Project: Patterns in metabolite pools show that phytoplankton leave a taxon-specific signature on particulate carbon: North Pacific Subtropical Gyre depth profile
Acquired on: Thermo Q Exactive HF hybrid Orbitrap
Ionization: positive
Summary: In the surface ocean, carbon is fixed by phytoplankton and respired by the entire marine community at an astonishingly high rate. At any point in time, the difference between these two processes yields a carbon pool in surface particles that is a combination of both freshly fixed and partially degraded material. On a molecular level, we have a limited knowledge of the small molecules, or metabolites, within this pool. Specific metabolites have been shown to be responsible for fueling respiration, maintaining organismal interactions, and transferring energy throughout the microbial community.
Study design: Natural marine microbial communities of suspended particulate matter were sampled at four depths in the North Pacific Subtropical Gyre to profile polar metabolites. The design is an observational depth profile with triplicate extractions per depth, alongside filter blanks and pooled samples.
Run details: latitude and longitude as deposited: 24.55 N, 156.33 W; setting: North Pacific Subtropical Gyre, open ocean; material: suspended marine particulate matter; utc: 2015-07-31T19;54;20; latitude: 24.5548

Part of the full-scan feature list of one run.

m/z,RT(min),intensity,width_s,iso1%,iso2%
109.029,1.15,1.3e6,1,-,-
123.056,1.15,1.2e6,1,-,-
113.024,1.15,1.1e6,1,-,-
285.145,1.17,1.7e7,5,15,1
252.109,1.19,1.8e6,2,11,-
182.067,1.21,2.0e6,3,6,-
95.050,1.21,3.7e6,7,-,-
194.118,1.26,8.4e5,4,-,-
245.100,1.27,1.4e6,3,10,-
195.123,1.31,3.8e6,1,7,-
100.076,1.31,1.9e6,4,-,-
122.037,1.31,1.5e6,2,-,-
127.039,1.31,1.2e6,1,-,-
95.050,1.32,3.5e6,3,-,-
261.131,1.33,3.8e6,3,9,-
239.149,1.33,9.8e5,3,10,-
152.057,1.34,1.4e6,2,4,-
147.053,1.38,1.1e7,3,6,-
115.051,1.38,1.0e6,4,-,-
125.071,1.38,1.1e7,4,6,-
142.098,1.38,2.0e6,4,5,-
143.082,1.39,7.5e6,3,7,-
95.050,1.39,3.4e6,4,-,-
391.285,1.39,1.3e6,210,-,-
208.133,1.39,1.2e6,3,11,-
95.050,1.46,3.8e6,8,-,-
127.039,1.51,1.6e6,2,-,-
136.062,1.51,1.1e6,2,-,-
196.083,1.56,1.3e6,2,6,-
231.171,1.56,9.2e5,5,11,-
95.050,1.57,3.8e6,1,-,-
136.062,1.57,9.0e5,4,-,-
127.039,1.57,2.3e6,1,-,-
289.126,1.62,2.4e7,3,12,1
312.202,1.62,5.9e6,4,14,1
267.144,1.62,4.7e6,3,11,1
114.092,1.62,4.3e6,7,6,-
284.171,1.62,4.0e6,3,12,1
249.133,1.62,1.4e6,3,10,-
305.157,1.64,1.3e6,3,12,-
127.039,1.68,4.1e6,1,-,-
195.123,1.68,1.8e6,1,-,-
95.050,1.68,4.4e6,116,-,-
136.062,1.68,1.1e6,2,5,-
102.092,1.70,1.0e6,7,5,-
127.039,1.74,2.2e6,1,-,-
130.159,1.82,1.2e7,3,8,-
127.039,1.85,3.8e6,2,-,-
149.023,1.86,9.2e5,10,7,-
127.039,1.88,4.3e6,1,-,-
111.044,1.88,9.5e5,1,-,-
205.097,1.94,5.3e6,3,12,-
188.071,1.94,4.0e6,3,10,-
127.039,1.97,6.3e6,1,-,-
111.045,1.97,1.2e6,1,-,-
123.056,1.97,7.8e5,1,-,-
127.039,2.01,2.0e6,1,5,-
136.062,2.01,1.5e6,6,5,-
194.140,2.08,1.1e6,3,9,-
222.171,2.08,1.1e6,3,12,-
177.114,2.08,2.3e6,3,8,-
199.096,2.08,1.3e6,3,9,-
298.097,2.13,8.3e5,3,13,6
203.139,2.21,9.1e5,3,9,-
245.186,2.30,8.6e5,6,11,-
127.039,2.31,7.6e6,1,6,-
111.044,2.31,1.8e6,1,-,-
195.123,2.31,1.0e6,1,7,-
109.029,2.31,9.8e5,1,-,-
145.050,2.31,8.4e5,1,-,-
148.106,2.37,2.4e7,3,1,-
165.133,2.37,5.7e6,3,4,-
149.109,2.37,2.6e6,3,1,-
147.100,2.37,1.8e6,3,-,-
127.039,2.43,1.8e6,1,-,-
127.039,2.51,1.6e6,1,-,-
119.082,2.72,1.0e6,165,-,-
127.039,2.75,2.9e6,1,5,-
131.082,2.82,3.3e6,165,-,-
127.039,2.82,2.5e6,1,-,-
129.066,2.82,1.0e6,168,-,-
103.087,2.91,1.1e6,169,-,-
147.077,2.91,7.7e5,126,6,-
127.039,2.92,9.4e6,1,6,-
111.044,2.92,1.7e6,1,-,-
136.062,2.92,1.4e6,4,4,-
145.050,2.92,1.3e6,1,-,-
109.029,2.92,1.2e6,1,-,-
129.055,2.92,8.5e5,1,-,-
113.964,2.95,1.1e6,167,-,-
98.072,2.96,1.4e6,185,-,-
117.066,2.96,8.5e5,172,-,-
294.191,2.98,7.9e5,4,15,-
271.115,2.99,1.4e6,4,12,-
249.133,2.99,9.3e5,5,12,-
185.115,3.01,1.0e6,5,8,-
127.039,3.02,3.0e6,1,6,-
163.133,3.02,2.6e6,15,8,-
127.039,3.11,6.2e6,1,-,-
111.044,3.11,1.3e6,1,-,-
109.029,3.11,9.1e5,1,-,-
127.039,3.17,2.9e6,1,-,-
136.062,3.17,1.7e6,1,-,-
127.039,3.29,2.8e6,1,-,-
127.039,3.40,6.7e6,1,-,-
182.985,3.40,2.1e6,173,-,-
111.045,3.40,1.1e6,1,-,-
101.071,3.40,3.2e6,195,4,-
126.103,3.40,2.3e6,175,-,-
99.056,3.40,1.1e6,185,-,-
127.039,3.64,2.4e6,1,-,-
171.149,3.64,1.2e6,197,-,-
111.092,3.65,1.6e6,171,6,-
140.082,3.65,9.5e5,179,6,-
128.118,3.65,9.3e5,167,-,-
94.046,3.69,1.5e6,11,-,-
164.067,3.69,8.8e5,11,5,13
127.039,3.69,2.1e6,1,-,-
127.039,3.83,4.4e6,1,-,-
136.062,3.83,1.2e6,5,-,-
111.045,3.83,8.6e5,1,-,-
152.017,3.94,5.4e6,2,8,4
127.039,3.94,1.4e6,1,-,-
127.039,3.99,4.7e6,1,6,-
111.044,3.99,2.7e6,1,-,-
199.988,4.02,8.7e5,47,-,-
127.039,4.07,1.2e6,1,-,-
127.039,4.13,8.5e5,1,-,-
199.988,4.13,8.4e5,4,-,-
127.039,4.21,2.2e6,1,5,-
199.988,4.21,8.7e5,2,-,-
383.154,4.24,2.9e6,2,11,3
199.988,4.25,8.5e5,2,5,-
460.276,4.25,1.4e6,2,19,3
127.039,4.27,9.0e6,1,-,-
136.062,4.27,2.2e6,1,5,-
111.045,4.27,1.8e6,1,-,-
129.055,4.27,1.3e6,2,-,-
115.039,4.27,1.1e6,1,-,-
145.050,4.27,1.1e6,1,-,-
99.045,4.27,1.0e6,1,-,-
109.029,4.27,9.9e5,2,-,-
199.988,4.32,8.3e5,6,-,-
136.062,4.40,1.2e6,1,5,-
127.039,4.50,1.3e6,1,6,-
199.988,4.55,9.2e5,6,-,-
199.988,4.59,9.5e5,4,-,-
338.181,4.59,6.7e6,3,15,1
343.137,4.59,6.0e6,3,14,2
366.213,4.59,2.4e6,3,18,2
321.155,4.59,1.6e6,3,14,1
136.062,4.65,1.1e6,2,-,-
199.988,4.65,8.9e5,2,-,-
199.988,4.67,9.4e5,1,-,-
199.988,4.81,9.6e5,15,-,-
181.102,4.93,3.2e6,5,9,1
135.097,4.97,1.5e6,6,14,-
199.988,4.97,8.5e5,3,-,-
151.092,4.98,7.9e5,5,7,-
127.039,5.00,3.4e6,1,-,-
136.062,5.00,1.1e6,4,-,-
532.298,5.02,1.5e6,3,24,4
199.988,5.08,8.7e5,7,-,-
127.039,5.13,2.7e6,1,-,-
181.102,5.13,7.8e5,1,-,-
127.039,5.18,2.7e6,1,-,-
111.044,5.18,1.2e6,1,-,-
199.988,5.22,9.3e5,10,-,-
127.039,5.39,9.5e5,1,-,-
199.988,5.39,8.8e5,65,-,-
95.050,5.39,7.7e5,20,-,-
127.039,5.63,2.1e6,1,-,-
136.062,5.63,1.1e6,2,-,-
95.050,5.70,8.9e5,4,-,-
94.046,5.72,1.1e6,33,-,-
127.039,5.76,1.6e6,2,-,-
95.050,5.76,1.1e6,1,-,-
127.039,5.82,1.4e7,1,-,-
111.044,5.82,7.1e6,1,-,-
129.055,5.82,2.1e6,1,-,-
109.029,5.82,1.7e6,2,-,-
99.045,5.82,1.6e6,1,-,-
136.062,5.82,1.3e6,3,4,-
115.039,5.82,1.2e6,2,-,-
127.039,5.89,6.0e6,1,-,-
111.044,5.89,1.6e6,1,-,-
109.029,5.89,9.2e5,1,-,-
136.062,5.92,1.1e6,4,-,-
127.039,5.92,1.0e6,1,-,-
95.050,5.93,7.8e5,3,-,-
191.070,5.96,1.2e6,4,11,-
127.039,6.16,2.3e6,1,-,-
136.062,6.16,9.7e5,2,5,-
111.044,6.16,9.4e5,1,-,-
200.147,6.38,9.2e5,53,8,-
136.062,6.38,8.2e5,3,-,-
95.050,6.38,7.8e5,23,-,-
199.988,6.50,9.2e5,77,-,-
586.308,6.53,1.4e6,2,27,5
127.039,6.55,6.5e6,1,-,-
